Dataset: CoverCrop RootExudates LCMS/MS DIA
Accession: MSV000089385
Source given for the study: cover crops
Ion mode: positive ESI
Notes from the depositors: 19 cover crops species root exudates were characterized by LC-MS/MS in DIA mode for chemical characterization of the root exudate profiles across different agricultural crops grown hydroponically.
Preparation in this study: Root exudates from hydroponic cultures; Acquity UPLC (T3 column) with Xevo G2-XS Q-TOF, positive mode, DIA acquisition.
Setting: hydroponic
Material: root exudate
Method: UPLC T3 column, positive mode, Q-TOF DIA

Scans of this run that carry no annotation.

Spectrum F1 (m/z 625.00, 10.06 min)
strong (>30%): 227.2009 365.1453 371.1628 443.2090 483.3683
medium (5-30%): 84.9600 98.9623 100.0756 133.0864 201.0470 228.2042 278.2470 279.0945 290.2490 301.0764 319.2249 341.2669 372.1666 387.1376 390.1933 406.1739 424.1458 426.1418 443.2458 459.3292 477.2820 484.3714 503.3544 504.3601 515.2641 527.2622 529.2776 547.3793 551.2820 615.3158 619.4029

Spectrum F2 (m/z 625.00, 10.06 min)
strong (>30%): 227.2010 365.1461 371.1630 443.2076 483.3679
medium (5-30%): 84.9604 91.0546 98.9615 100.0759 105.0702 133.0867 201.0471 228.2037 278.2496 279.0940 290.2492 301.0761 319.2238 341.2660 372.1669 373.1607 390.1975 406.1740 424.1453 459.1772 459.3286 477.2813 484.3720 503.3547 515.2624 527.2618 528.2665 529.2747 547.3822 551.2842 615.3159

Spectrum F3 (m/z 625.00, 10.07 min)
strong (>30%): 227.2012 365.1467 371.1631 443.2075
medium (5-30%): 84.9600 98.9615 100.0759 105.0705 133.0857 201.0470 278.2487 279.0937 290.2491 319.2230 341.2671 366.1482 372.1677 385.2940 387.1386 390.1967 406.1745 409.2560 424.1450 444.2120 459.1796 477.2845 483.3683 484.3728 503.3553 515.2632 527.2615 528.2673 529.2755 547.3814 551.2825 615.3151

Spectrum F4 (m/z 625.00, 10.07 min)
strong (>30%): 365.1459 371.1629 443.2077 527.2621
medium (5-30%): 84.9604 98.9616 100.0768 184.0738 201.0471 227.2009 278.2478 279.0942 290.2476 319.2242 341.2658 372.1654 373.1612 385.2919 406.1734 409.2577 424.1453 426.1440 431.2619 444.2100 459.1796 477.2833 483.3677 503.3544 515.2628 528.2644 529.2767 547.3821 551.2839 569.3066 613.3255 615.3151

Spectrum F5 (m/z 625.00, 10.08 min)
strong (>30%): 341.2663 365.1466 371.1629 443.2071 527.2625
medium (5-30%): 84.9599 98.9620 100.0760 133.0862 184.0738 201.0466 227.2009 278.2488 279.0940 290.2476 342.2701 372.1668 390.1956 406.1717 424.1458 431.2619 444.2098 453.2759 459.1787 477.2835 483.3682 503.3550 515.2634 528.2654 529.2760 547.3812 548.3867 551.2820 591.4075 613.3307 615.3139

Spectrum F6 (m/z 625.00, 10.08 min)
strong (>30%): 341.2666 365.1458 371.1628 443.2062 527.2614
medium (5-30%): 84.9598 98.9617 100.0761 133.0870 184.0735 201.0470 227.2009 278.2491 279.0937 290.2484 372.1666 406.1720 424.1447 431.2618 437.1899 444.2101 451.3018 453.2750 459.1793 477.2823 503.3547 515.2617 528.2656 529.2763 530.4577 547.3817 548.3850 551.2833 591.4074 613.3343 615.3157

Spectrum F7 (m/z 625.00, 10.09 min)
strong (>30%): 341.2663 365.1460 371.1634 443.2064 527.2621
medium (5-30%): 84.9601 98.9617 100.0762 133.0874 184.0741 201.0472 227.2013 278.2489 279.0945 290.2482 301.0750 342.2683 372.1666 390.1965 406.1721 424.1459 437.1898 444.2090 451.3037 453.2751 459.1787 475.2904 477.2812 515.2603 528.2653 529.2742 530.4573 547.3817 551.2787 591.4078 615.3138

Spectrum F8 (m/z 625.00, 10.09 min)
strong (>30%): 341.2659 365.1456 371.1627 443.2063 451.3020 527.2614
medium (5-30%): 84.9597 98.9616 100.0764 133.0856 184.0735 201.0468 227.1997 278.2484 279.0932 290.2495 342.2712 372.1668 406.1729 419.2785 424.1455 437.1894 444.2097 452.3070 453.2751 459.1793 475.2863 477.2833 515.2619 521.3107 528.2644 547.3810 551.2822 591.4061 592.4102 615.3135

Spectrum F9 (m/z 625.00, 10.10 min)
strong (>30%): 341.2669 365.1462 371.1634 443.2067 451.3032 527.2625
medium (5-30%): 84.9602 98.9617 100.0759 184.0740 201.0466 227.2010 278.2488 279.0945 290.2477 342.2709 372.1670 373.1640 406.1748 424.1450 437.1891 444.2097 445.2068 452.3058 459.1782 463.3012 477.2822 497.2978 515.2613 521.3121 528.2654 529.2719 547.3827 551.2827 591.4078 615.3149

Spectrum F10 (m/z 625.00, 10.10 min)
strong (>30%): 341.2664 365.1453 371.1628 443.2063 451.3027 527.2615
medium (5-30%): 84.9599 95.0862 98.9617 100.0763 133.0879 184.0733 201.0468 278.2484 279.0934 290.2485 372.1677 373.1623 406.1720 419.2773 424.1465 437.1895 444.2105 452.3056 459.1799 463.3034 477.2804 507.3300 515.2615 521.3088 528.2648 529.2711 547.3797 551.2849 591.4074 615.3138

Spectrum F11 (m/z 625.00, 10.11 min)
strong (>30%): 341.2660 365.1462 371.1630 443.2071 451.3027 527.2617
medium (5-30%): 84.9600 98.9615 100.0760 184.0736 201.0464 278.2480 279.0937 290.2491 301.0770 319.2223 342.2709 366.1510 372.1659 406.1726 419.2769 424.1444 437.1894 444.2086 452.3062 459.1787 463.3030 473.2855 477.2829 515.2607 521.3096 528.2651 529.2714 551.2839 591.4088 615.3151

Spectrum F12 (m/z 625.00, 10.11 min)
strong (>30%): 371.1630 443.2065 451.3026 527.2618
medium (5-30%): 84.9598 98.9619 100.0755 135.1166 184.0737 199.1332 201.0466 278.2488 279.0941 290.2484 341.2658 365.1463 372.1663 419.2770 424.1448 444.2105 452.3057 459.1786 463.3032 467.2685 473.2851 507.3298 521.3079 528.2662 551.2839 591.4086 615.3149
weak (<5%): 301.0744 385.2932 406.1741 515.2615 529.2706

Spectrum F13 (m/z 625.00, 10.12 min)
strong (>30%): 371.1627 443.2075 451.3029 527.2618
medium (5-30%): 98.9619 100.0762 135.1166 199.1333 201.0473 278.2480 279.0937 341.2661 365.1462 372.1669 424.1462 444.2068 452.3064 473.2855 521.3081 528.2656 615.3159
weak (<5%): 84.9600 290.2477 385.2932 419.2763 459.1785 463.3015 467.2695 529.2730

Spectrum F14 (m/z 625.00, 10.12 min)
strong (>30%): 371.1637 451.3036 527.2624
medium (5-30%): 98.9618 135.1176 199.1334 201.0466 278.2489 279.0941 341.2667 365.1464 372.1665 443.2078 452.3069 473.2850 521.3104 528.2663 615.3143
weak (<5%): 100.0764 290.2490 385.2928 419.2767 424.1463 467.2682 565.3346

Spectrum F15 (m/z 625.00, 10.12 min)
strong (>30%): 371.1629 451.3029 527.2617
medium (5-30%): 98.9620 135.1166 199.1331 201.0470 278.2488 279.0934 341.2666 365.1460 372.1669 375.2505 419.2777 443.2078 452.3061 473.2842 521.3088 528.2654 615.3129
weak (<5%): 84.9603 100.0760 133.1019 290.2481 385.2939 424.1462 467.2683 565.3334

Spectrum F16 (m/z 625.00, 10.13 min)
strong (>30%): 371.1631 451.3028 527.2624
medium (5-30%): 84.9599 98.9621 100.0766 133.1006 135.1166 199.1339 201.0470 278.2474 279.0931 341.2659 365.1463 372.1668 375.2506 385.2922 419.2762 443.2069 452.3066 467.2681 473.2852 521.3075 528.2665 565.3353 615.3149
weak (<5%): 91.0548 131.0859 173.1325 290.2491 424.1465 443.2386 463.3035 613.2896

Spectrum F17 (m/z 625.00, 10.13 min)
strong (>30%): 371.1631 451.3030 527.2629
medium (5-30%): 84.9601 98.9619 100.0754 131.0854 133.1016 135.1172 173.1325 199.1336 201.0466 278.2484 279.0945 290.2491 341.2668 365.1463 372.1665 375.2513 385.2917 387.1363 419.2788 424.1462 443.2080 452.3061 463.3039 473.2855 507.3302 521.3079 528.2665 529.2746 551.3547 565.3363 595.3831 613.2959 615.3143

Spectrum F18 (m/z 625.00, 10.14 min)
strong (>30%): 365.1469 371.1635 451.3034 527.2621
medium (5-30%): 84.9601 91.0549 98.9617 100.0763 131.0854 133.1010 173.1325 201.0470 234.1292 278.2487 279.0942 290.2492 319.2254 341.2665 372.1674 375.2509 383.1202 385.2936 415.2476 419.2783 424.1459 443.2041 452.3058 463.3030 507.3309 521.3102 528.2662 529.2753 551.3551 565.3365 595.3821 615.3166

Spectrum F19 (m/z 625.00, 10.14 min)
strong (>30%): 365.1462 371.1631 451.3033 527.2624
medium (5-30%): 84.9602 91.0543 98.9619 100.0762 131.0853 133.1016 173.1314 201.0470 234.1283 278.2487 279.0942 290.2491 319.2228 341.2663 372.1664 375.2516 383.1194 385.2939 415.2477 419.2766 424.1457 443.2073 452.3062 463.3036 507.3291 521.3104 528.2667 529.2750 551.3553 565.3343 595.3824 615.3136

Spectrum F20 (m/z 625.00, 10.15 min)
strong (>30%): 341.2659 365.1461 371.1629 527.2617
medium (5-30%): 84.9599 91.0544 98.9621 100.0763 133.1017 173.1327 201.0470 234.1285 242.2480 278.2474 279.0934 290.2480 319.2250 366.1494 372.1659 375.2506 383.1184 385.2932 419.2780 424.1454 443.2414 451.3027 463.3024 507.3298 521.3098 528.2654 529.2738 551.3564 565.3343 595.3811 609.3600 615.3134

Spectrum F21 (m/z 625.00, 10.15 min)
strong (>30%): 341.2662 365.1460 371.1631 527.2617
medium (5-30%): 84.9602 98.9620 100.0766 133.1006 201.0465 234.1287 242.2484 278.2479 279.0937 290.2485 301.0756 319.2227 342.2708 349.1692 372.1668 375.2503 376.2555 383.1187 385.2932 419.2776 424.1472 443.2420 451.3032 463.3022 507.3271 528.2653 529.2747 551.3569 565.3350 595.3805 609.3611 615.3150

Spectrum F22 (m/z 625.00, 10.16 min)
strong (>30%): 341.2669 365.1460 371.1633 527.2620
medium (5-30%): 84.9600 98.9623 100.0759 100.9573 133.0866 201.0468 234.1288 242.2481 278.2491 279.0941 290.2493 301.0760 319.2251 342.2701 372.1670 375.2507 383.1182 385.2925 387.1372 419.2773 424.1445 443.2404 463.3025 507.3284 528.2657 529.2742 551.3533 565.3351 595.3818 609.3610 615.3146 616.3157

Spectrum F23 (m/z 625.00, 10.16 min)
strong (>30%): 341.2666 365.1467 371.1632 375.2511 419.2767 527.2622
medium (5-30%): 84.9603 98.9622 100.0761 100.9577 133.0877 201.0467 242.2488 278.2487 279.0942 290.2497 301.0768 319.2248 342.2705 372.1667 383.1194 385.2921 420.2808 424.1440 443.2425 463.3030 507.3285 515.2629 528.2661 529.2764 551.3561 565.3358 595.3810 609.3614 615.3142 616.3189

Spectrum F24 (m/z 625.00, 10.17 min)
strong (>30%): 341.2672 365.1463 371.1632 375.2512 419.2765 527.2615
medium (5-30%): 84.9601 98.9621 100.0764 201.0465 242.2478 278.2493 279.0936 290.2480 301.0761 319.2247 342.2720 349.1711 372.1680 376.2534 420.2801 424.1452 443.2414 463.3033 464.3056 504.3254 507.3292 515.2618 528.2679 529.2742 551.3555 565.3335 595.3808 609.3613 615.3141 616.3182

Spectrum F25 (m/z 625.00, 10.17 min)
strong (>30%): 341.2662 365.1460 371.1631 375.2517 419.2776 463.3032 507.3290 527.2623 615.3159
medium (5-30%): 84.9602 98.9622 100.0761 100.9574 124.0876 133.0860 201.0473 242.2487 278.2489 279.0945 290.2488 301.0763 319.2252 342.2707 372.1669 420.2816 424.1469 443.2404 464.3087 508.3322 515.2654 528.2664 542.4595 551.3549 595.3817 609.3627 616.3186

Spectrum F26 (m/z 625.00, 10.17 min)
strong (>30%): 201.0474 341.2672 365.1464 371.1628 419.2767 463.3036 507.3286 527.2623 615.3146
medium (5-30%): 84.9603 98.9617 100.0764 100.9576 124.0862 278.2485 279.0943 290.2476 301.0761 319.2247 355.2827 372.1667 375.2508 420.2809 424.1459 443.2411 464.3082 508.3337 515.2618 524.4488 528.2647 542.4576 551.3555 565.3367 595.3810 609.3624 616.3176

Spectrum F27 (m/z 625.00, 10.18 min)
strong (>30%): 279.0942 341.2666 371.1635 419.2769 463.3028 507.3299 527.2619 615.3152
medium (5-30%): 84.9604 98.9616 100.0762 100.9583 124.0870 133.0869 201.0471 278.2483 290.2491 301.0763 319.2233 355.2837 365.1463 372.1668 375.2517 420.2829 443.2413 464.3051 508.3327 515.2639 524.4476 528.2663 542.4575 543.4625 551.3549 595.3810 609.3622 616.3182

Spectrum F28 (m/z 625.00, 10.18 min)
strong (>30%): 371.1632 419.2776 463.3027 507.3297 527.2618 615.3151
medium (5-30%): 84.9602 98.9621 100.0759 133.0873 201.0471 278.2491 279.0938 290.2489 291.2365 301.0764 319.2234 341.2671 355.2830 365.1470 372.1672 375.2518 420.2820 443.2407 464.3058 508.3344 515.2630 524.4462 528.2656 542.4584 543.4616 551.3540 552.3579 595.3811 609.3611 616.3175

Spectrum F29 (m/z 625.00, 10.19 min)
strong (>30%): 371.1634 419.2770 463.3022 507.3293 527.2624 551.3552 615.3138
medium (5-30%): 84.9601 98.9619 100.0755 100.9572 133.0863 187.1132 201.0472 278.2483 279.0946 290.2485 301.0776 319.2237 339.3264 341.2673 355.2816 365.1474 372.1672 375.2504 420.2804 443.2391 464.3073 508.3318 515.2629 524.4464 528.2665 542.4583 595.3813 609.3613 616.3176

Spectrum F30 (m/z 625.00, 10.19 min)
strong (>30%): 371.1643 419.2768 463.3033 507.3298 527.2624 551.3555 615.3148
medium (5-30%): 84.9595 98.9621 100.0758 100.9577 124.0882 133.0867 187.1131 201.0466 278.2491 279.0946 290.2486 301.0766 319.2252 339.3260 341.2675 365.1468 372.1685 375.2498 420.2803 443.2429 464.3081 508.3310 515.2633 528.2664 542.4579 552.3590 595.3817 596.3859 616.3206
